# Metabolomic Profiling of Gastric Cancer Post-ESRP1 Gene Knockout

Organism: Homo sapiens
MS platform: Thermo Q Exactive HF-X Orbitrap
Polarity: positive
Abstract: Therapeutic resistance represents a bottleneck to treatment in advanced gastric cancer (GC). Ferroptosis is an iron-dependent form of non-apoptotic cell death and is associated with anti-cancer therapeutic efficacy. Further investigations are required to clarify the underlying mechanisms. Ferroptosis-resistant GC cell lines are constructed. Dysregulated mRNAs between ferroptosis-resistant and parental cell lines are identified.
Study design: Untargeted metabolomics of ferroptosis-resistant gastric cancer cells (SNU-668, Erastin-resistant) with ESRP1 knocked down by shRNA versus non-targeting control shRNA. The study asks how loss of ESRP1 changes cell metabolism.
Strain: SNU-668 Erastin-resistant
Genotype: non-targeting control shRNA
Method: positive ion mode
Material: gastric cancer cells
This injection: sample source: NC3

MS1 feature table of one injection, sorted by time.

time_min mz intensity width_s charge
0.01 460.2679 8.4e5 4 -
0.01 222.1120 2.4e6 24 -
0.02 102.0915 7.2e6 1 -
0.02 282.2784 5.1e6 24 1
0.02 83.0859 4.5e6 2 -
0.02 95.0493 8.1e5 1 -
0.03 249.1843 2.0e6 24 -
0.03 280.2627 1.1e6 11 -
0.03 74.0605 2.6e6 2 -
0.03 83.0689 1.0e6 24 -
0.03 85.0782 9.2e5 8 -
0.03 110.0088 9.5e6 5 -
0.04 182.9848 5.1e6 23 -
0.04 123.0403 4.4e6 11 -
0.04 98.5123 2.1e6 12 -
0.04 91.5427 1.3e6 16 -
0.05 94.0455 1.1e7 2 1
0.05 279.1584 4.3e6 24 -
0.05 195.1012 2.7e6 24 -
0.06 102.0916 8.7e6 4 -
0.06 74.0605 2.7e6 22 -
0.07 202.0157 1.6e6 23 -
0.09 84.0958 1.5e6 4 -
0.10 85.1015 1.9e6 5 -
0.10 94.0454 9.9e6 14 1
0.11 85.1015 1.9e6 7 -
0.12 102.0916 8.5e6 5 1
0.12 95.0494 9.8e5 3 -
0.13 132.1018 2.7e6 19 -
0.15 102.0221 1.0e6 22 -
0.16 129.1273 1.1e6 24 -
0.17 95.0494 8.1e5 3 -
0.18 106.0043 7.9e5 13 -
0.20 85.0845 9.5e6 1 -
0.21 110.0088 1.0e7 4 -
0.21 94.5464 1.0e6 11 -
0.23 102.0916 8.0e6 12 -
0.23 445.1189 9.9e5 24 -
0.23 103.1120 1.0e7 16 -
0.23 251.1635 1.2e6 24 -
0.24 102.0917 6.6e6 3 -
0.26 100.0246 5.7e6 6 -
0.26 91.0546 1.8e6 15 -
0.26 84.0841 1.1e6 9 -
0.28 110.0088 1.1e7 7 -
0.28 84.0951 1.2e6 5 -
0.28 84.0663 1.2e6 7 -
0.29 85.1015 1.5e6 6 -
0.30 94.5461 9.7e5 5 -
0.30 91.0577 6.3e6 25 -
0.31 85.0845 9.0e6 8 -
0.31 371.1002 8.6e5 24 -
0.32 73.0653 2.5e6 20 -
0.32 149.0232 1.2e7 15 -
0.32 118.0863 2.7e6 7 -
0.32 84.0669 1.3e6 6 -
0.32 95.0494 9.2e5 4 -
0.33 121.0648 4.4e6 25 -
0.33 102.9705 1.1e6 22 -
0.33 101.0599 1.1e6 17 -
0.33 87.0808 7.8e5 21 -
0.34 114.0915 5.2e6 5 -
0.35 145.0493 1.7e6 25 -
0.36 83.0860 3.9e6 4 -
0.36 163.0751 2.2e6 24 -
0.36 145.1221 1.1e6 24 -
0.36 119.0856 3.0e6 20 -
0.37 85.1016 1.3e6 6 -
0.37 223.0632 9.9e5 24 -
0.38 86.9931 1.2e7 2 -
0.38 83.5363 6.4e6 2 -
0.38 95.0441 2.1e6 2 -
0.38 123.0137 1.9e6 2 -
0.39 82.0142 1.2e7 2 1
0.39 94.5457 2.4e6 3 -
0.39 117.9905 1.6e6 2 -
0.39 161.0293 1.5e6 2 -
0.39 141.0063 1.2e6 2 -
0.39 178.0477 1.2e6 2 -
0.39 140.0554 1.0e6 2 -
0.39 84.0842 9.1e5 6 -
0.39 92.0529 8.5e5 3 -
0.39 129.0201 1.4e7 3 1
0.39 73.5323 1.1e7 3 -
0.39 171.0662 1.0e7 3 1
0.39 123.0404 9.8e6 3 1
0.39 129.0396 8.8e6 3 1
0.39 152.0358 7.1e6 3 1
0.39 83.0379 6.9e6 3 -
0.39 145.0344 6.7e6 3 1
0.39 146.0297 6.5e6 3 1
0.39 142.0712 5.8e6 3 1
0.39 111.0097 5.6e6 3 -
0.39 148.0507 5.6e6 3 1
0.39 165.0606 5.0e6 3 1
0.39 103.5608 3.6e6 3 -
0.39 83.0392 3.0e6 3 -
0.39 123.0138 3.0e6 2 -
0.39 91.5427 2.7e6 3 -
0.39 163.0447 2.7e6 2 -
0.39 71.0296 2.6e6 3 -
0.39 118.0350 2.3e6 3 -
0.39 169.0456 2.3e6 3 -
0.39 168.0503 2.0e6 3 -
0.39 119.0554 1.8e6 3 -
0.39 141.0508 1.6e6 2 -
0.39 230.1232 1.5e6 3 -
0.39 142.0348 1.5e6 3 -
0.39 160.0816 1.5e6 3 -
0.39 74.5311 1.4e6 2 -
0.39 115.0115 1.4e6 3 -
0.39 117.0398 1.4e6 3 -
0.39 74.0327 1.4e6 2 -
0.39 132.9981 1.4e6 3 -
0.39 211.0924 1.3e6 3 -
0.39 187.0813 1.3e6 3 -
0.39 186.0609 1.3e6 2 -
0.39 89.1076 1.3e6 1 -
0.39 84.0958 1.2e6 7 -
0.39 77.0088 1.2e6 3 -
0.39 156.0140 1.1e6 3 -
0.39 208.9545 1.1e6 2 -
0.39 274.0170 1.1e6 2 -
0.39 84.0675 1.1e6 3 -
0.39 251.0011 1.0e6 2 -
0.39 119.0190 9.9e5 3 -
0.39 161.0657 8.7e5 3 -
0.40 218.9832 8.4e6 2 1
0.40 241.9990 7.8e6 2 1
0.40 261.0299 7.4e6 2 1
0.40 188.0765 5.4e6 2 1
0.40 284.0459 3.5e6 2 -
0.40 200.9727 2.6e6 2 -
0.40 303.0768 2.3e6 2 -
0.40 223.9885 2.2e6 2 -
0.40 207.1073 2.0e6 2 -
0.40 175.0449 1.2e6 3 -
0.40 265.0150 1.2e6 2 -
0.40 286.0430 1.1e6 2 -
0.40 149.9527 1.0e6 2 -
0.41 215.0873 4.9e6 2 -
0.41 133.0971 4.8e6 2 -
0.41 72.0813 4.7e6 4 -
0.41 116.0707 3.7e6 3 -
0.41 237.0691 3.2e6 2 -
0.42 204.9567 7.2e6 2 -
0.42 272.9438 6.7e6 2 -
0.42 288.9177 3.9e6 1 -
0.42 309.2029 2.0e6 8 -
0.42 217.0467 1.9e6 6 -
0.42 185.1146 1.6e6 4 -
0.42 191.0765 1.4e7 2 1
0.42 158.9640 1.4e7 2 -
0.42 169.0946 1.2e7 3 1
0.42 239.1613 6.9e6 4 1
0.42 129.1386 6.7e6 2 -
0.42 301.1404 6.1e6 4 1
0.42 300.9043 4.1e6 2 -
0.42 112.1123 3.8e6 2 -
0.42 218.1860 3.7e6 2 -
0.42 378.8995 3.4e6 2 -
0.42 310.9122 3.3e6 2 -
0.42 362.9256 2.9e6 2 -
0.42 327.0508 2.9e6 2 -
0.42 294.9383 2.7e6 2 -
0.42 83.0472 2.6e6 5 -
0.42 237.1456 2.2e6 5 -
0.42 335.0107 2.1e6 2 -
0.42 144.1018 2.0e6 3 -
0.42 254.8989 2.0e6 2 -
0.42 384.8651 2.0e6 2 -
0.42 343.0248 1.9e6 2 -
0.42 256.9279 1.7e6 2 -
0.42 394.8733 1.6e6 1 -
0.42 244.9231 1.5e6 2 -
0.42 259.0636 1.5e6 2 -
0.42 274.8727 1.4e6 2 -
0.42 177.0608 1.4e6 3 -
0.42 304.2604 1.2e6 11 -
0.42 311.0348 1.2e6 2 -
0.42 260.8970 1.1e6 2 -
0.42 184.9695 1.0e6 2 -
0.42 275.0374 9.6e5 2 -
0.42 298.1867 9.5e5 2 -
0.42 263.1456 8.4e5 2 -
0.43 106.9508 7.8e6 3 -
0.43 174.9379 6.8e6 3 -
0.43 258.8989 6.7e6 2 -
0.43 248.8910 6.7e6 2 -
0.43 316.8781 6.1e6 2 -
0.43 207.0504 5.7e6 3 -
0.43 232.9171 5.1e6 2 -
0.43 161.1283 4.1e6 3 -
0.43 190.9117 3.5e6 3 -
0.43 264.8648 3.3e6 2 -
0.43 332.8518 2.8e6 2 -
0.43 300.8622 2.7e6 2 -
0.43 338.8599 2.1e6 2 -
0.43 317.1142 2.1e6 5 1
0.43 185.0688 2.0e6 4 -
0.43 284.8883 2.0e6 2 -
0.43 326.8862 1.8e6 2 -
0.43 270.8726 1.8e6 2 -
0.43 124.9227 1.6e6 2 -
0.43 278.9224 1.6e6 2 -
0.43 186.9117 1.6e6 2 -
0.43 155.0791 1.4e6 3 -
0.43 316.8362 1.3e6 2 -
0.43 223.0244 1.3e6 3 -
0.43 294.8961 1.2e6 2 -
0.43 255.1351 1.0e6 7 -
0.43 167.1040 9.4e5 9 -
0.44 232.8963 1.3e7 2 -
0.44 122.9246 1.1e7 3 -
0.44 216.9224 9.1e6 2 -
0.44 234.8935 5.2e6 2 -
0.44 183.1103 4.9e6 2 -
0.44 200.0404 4.6e6 2 -
0.44 189.1596 3.1e6 2 -
0.44 216.0144 3.1e6 3 -
0.44 306.8493 3.0e6 2 -
0.44 218.9194 2.9e6 3 -
0.44 182.9019 2.8e6 3 -
0.44 222.8883 2.4e6 3 -
0.44 199.0841 1.8e6 2 -
0.44 300.8835 1.7e6 2 -
0.44 79.9902 1.6e6 6 -
0.44 244.8702 1.3e6 2 -
0.44 260.8441 1.3e6 2 -
0.44 358.8207 1.3e6 4 -
0.44 207.9720 1.2e6 4 -
0.44 426.8292 1.1e6 1 -
0.44 205.0921 1.1e6 1 -
0.44 202.8857 1.0e6 2 -
0.44 284.9094 8.3e5 2 -
0.44 342.8472 8.3e5 2 -
0.45 114.8929 1.3e7 2 -
0.45 98.9190 8.1e6 3 -
0.45 274.0421 7.2e6 2 -
0.45 168.9636 6.8e6 2 -
0.45 248.8702 6.0e6 2 -
0.45 296.0241 5.6e6 2 -
0.45 238.8622 4.8e6 3 -
0.45 178.0585 4.8e6 4 -
0.45 212.8515 4.5e6 3 -
0.45 222.8674 4.2e6 2 -
0.45 348.0787 3.6e6 1 -
0.45 219.0262 3.6e6 4 -
0.45 238.8415 3.5e6 2 -
0.45 311.9979 3.5e6 2 -
0.45 224.8647 3.1e6 2 -
0.45 250.8675 3.1e6 1 -
0.45 198.8758 2.6e6 4 -
0.45 254.8360 2.5e6 2 -
0.45 240.8386 2.3e6 2 -
0.45 116.8910 2.2e6 2 -
0.45 312.7943 2.2e6 3 -
0.45 206.8936 2.1e6 2 -
0.45 296.8205 2.1e6 2 -
0.45 290.0160 2.0e6 2 -
0.45 148.9352 1.9e6 2 -
0.45 120.0033 1.7e6 2 -
0.45 223.9458 1.6e6 3 -
0.45 240.8594 1.5e6 2 -
0.45 208.8906 1.3e6 1 -
0.45 306.8285 1.3e6 2 -
0.45 256.8334 1.1e6 3 -
0.45 200.9114 1.1e6 3 -
0.45 135.9771 1.0e6 2 -
0.45 214.8498 9.4e5 2 -
0.45 284.8677 9.1e5 2 -
0.45 100.9172 8.0e5 3 -
0.45 244.0108 1.4e7 2 1
0.45 245.2332 1.2e7 2 -
0.45 192.9984 7.6e6 4 -
0.45 100.0760 7.0e6 3 -
0.45 82.9454 6.3e6 3 -
0.45 150.0136 5.0e6 3 -
0.45 165.9875 3.6e6 2 -
0.45 210.1574 3.6e6 2 -
0.45 221.0182 3.4e6 4 -
0.45 303.9661 2.4e6 3 -
0.45 259.9846 2.4e6 2 -
0.45 184.9374 2.2e6 2 -
0.45 208.9722 2.0e6 3 -
0.45 170.8541 2.0e6 4 -
0.45 298.8176 1.8e6 2 -
0.45 314.7915 1.7e6 2 -
0.45 199.9904 1.5e6 2 -
0.45 149.9926 1.5e6 2 -
0.45 189.1728 1.4e6 2 -
0.45 215.9643 1.4e6 3 -
0.45 181.9614 1.3e6 2 -
0.45 359.9276 1.2e6 4 -
0.45 172.8513 1.2e6 4 -
0.45 372.7501 1.2e6 2 -
0.45 370.7528 1.1e6 2 -
0.45 138.9063 1.0e6 8 -
0.45 280.8464 1.0e6 4 -
0.45 239.9197 9.5e5 2 -
0.45 354.7792 9.4e5 3 -
0.45 356.7762 8.9e5 2 -
0.45 292.8098 8.3e5 8 -
0.45 156.8774 8.3e5 3 -
0.45 369.9569 8.3e5 3 -
0.45 212.8388 8.0e5 2 -
0.46 264.0133 8.6e6 3 -
0.46 203.0523 8.0e6 9 -
0.46 301.9690 6.4e6 3 -
0.46 134.0446 6.2e6 1 -
0.46 285.9952 6.1e6 3 -
0.46 146.9816 5.6e6 4 -
0.46 194.0324 3.4e6 3 -
0.46 134.0188 2.7e6 2 -
0.46 193.9824 2.5e6 3 -
0.46 281.9843 2.5e6 2 -
0.46 266.0104 2.3e6 3 -
0.46 287.9922 2.0e6 2 -
0.46 317.9430 1.8e6 3 -
0.46 389.1203 1.7e6 3 -
0.46 201.9640 1.3e6 3 -
0.46 361.9245 1.2e6 2 -
0.46 419.8829 1.2e6 2 -
0.46 343.9536 1.1e6 4 -
0.46 421.9276 1.0e6 3 -
0.46 274.8386 1.0e6 8 -
0.46 290.8126 9.8e5 7 -
0.46 288.7681 9.7e5 3 -
0.46 443.9094 9.0e5 3 -
0.47 155.0425 1.3e7 8 -
0.47 243.1829 9.4e6 2 -
0.47 169.0581 9.1e6 2 1
0.47 185.0320 8.9e6 2 -
0.47 175.1187 8.1e6 5 -
0.47 110.0714 8.1e6 7 -
0.47 171.0164 8.0e6 3 -
0.47 164.0292 4.5e6 3 -
0.47 156.0265 4.4e6 3 -
0.47 347.9952 4.3e6 3 -
0.47 180.0031 4.0e6 2 -
0.47 363.9689 3.8e6 3 -
0.47 191.0400 3.7e6 3 -
0.47 178.0084 3.4e6 3 -
0.47 207.0139 3.0e6 3 -
0.47 367.1382 2.9e6 2 -
0.47 128.0318 2.4e6 8 -
0.47 338.0497 2.1e6 2 -
0.47 238.0446 1.6e6 9 -
0.47 163.0712 1.3e6 2 -
0.47 94.5919 1.2e6 3 -
0.47 296.9828 1.1e6 2 -
0.47 116.0343 1.0e6 2 -
0.47 112.0370 1.0e6 2 -
0.47 260.0266 9.4e5 9 -
0.47 335.9225 9.4e5 2 -
0.47 87.0556 8.5e5 3 -
0.48 84.0448 1.4e7 2 -
0.48 102.0552 9.6e6 2 -
0.48 326.0132 8.1e6 3 -
0.48 174.8957 6.4e6 11 -
0.48 142.0473 6.4e6 3 -
0.48 192.0240 6.3e6 3 -
0.48 341.9872 5.3e6 2 -
0.48 186.0161 4.5e6 2 -
0.48 74.0605 4.3e6 2 -
0.48 207.9980 4.1e6 3 -
0.48 221.1856 3.5e6 2 -
0.48 349.9381 1.9e6 3 -
0.48 355.9987 1.8e6 2 -
0.48 229.9798 1.8e6 3 -
0.48 400.0497 1.7e6 2 -
0.48 375.0891 1.6e6 2 -
0.48 350.9848 1.6e6 12 -
0.48 354.0237 1.5e6 3 -
0.48 311.9825 1.5e6 2 -
0.48 205.0679 1.3e6 2 -
0.48 223.9717 1.2e6 2 -
0.48 461.9449 1.2e6 2 -
0.48 445.9714 1.2e6 2 -
0.48 290.1452 1.2e6 2 -
0.48 287.9382 1.2e6 5 -
0.48 215.0558 1.2e6 3 -
0.48 365.9118 1.1e6 2 -
0.48 397.0710 1.1e6 2 -
0.48 158.0212 1.0e6 2 -
0.48 379.9428 1.0e6 4 -
0.48 276.0004 8.3e5 3 -
0.48 357.9611 8.3e5 2 -
0.48 220.0665 1.2e7 3 -
0.48 236.0403 1.0e7 3 -
0.48 365.1045 9.8e6 4 1
0.48 113.0711 7.6e6 2 -
0.48 189.1342 6.6e6 2 -
0.48 381.0784 6.3e6 4 -
0.48 137.0708 4.3e6 3 -
0.48 118.0612 3.4e6 2 -
0.48 250.0930 2.8e6 2 -
0.48 233.0628 2.3e6 2 -
0.48 340.0248 2.2e6 2 -
0.48 298.0960 2.2e6 2 -
